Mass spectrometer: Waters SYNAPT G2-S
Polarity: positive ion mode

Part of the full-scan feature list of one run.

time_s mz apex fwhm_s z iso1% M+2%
737 301.201 5.1e3 5 1 24 -
737 243.210 3.3e3 4 - - -
737 466.327 3.0e3 5 - - -
737 317.177 2.3e3 5 - - -
737 397.331 1.4e3 91 - - -
737 123.117 1.2e3 6 - - -
737 109.101 1.1e3 7 - - -
737 831.568 1.1e3 30 - - -
737 383.787 9.7e2 26 - - -
737 756.547 8.8e2 24 - - -
737 177.120 6.3e2 21 - - -
737 488.309 6.2e2 4 - - -
737 114.102 5.7e2 7 - - -
737 748.588 5.6e2 11 - - -
738 508.374 8.2e3 5 1 28 -
738 530.356 1.6e3 5 - - -
738 372.275 5.7e2 24 - - -
738 188.070 5.7e2 22 - - -
738 689.527 4.7e2 8 - - -
739 391.779 1.4e3 51 - - -
739 427.301 9.0e2 4 - - -
740 510.389 5.0e3 5 1 28 -
740 501.375 3.5e3 19 1 26 -
740 691.495 1.8e3 15 - - -
740 532.374 1.6e3 5 - - -
740 371.315 6.2e2 19 - - -
740 809.643 5.3e2 8 - - -
741 229.141 2.3e3 153 - - -
741 264.268 1.7e3 88 - - -
741 464.282 1.6e3 35 - - -
741 174.127 9.8e2 45 - - -
741 344.287 9.3e2 25 - - -
741 742.535 7.4e2 36 - - -
741 561.377 4.7e2 10 - - -
742 538.384 3.7e3 6 1 22 -
742 824.554 4.6e2 13 - - -
742 134.071 4.4e2 16 - - -
743 784.572 2.2e3 27 - - -
743 734.567 1.7e3 56 - - -
743 219.173 1.6e3 4 - - -
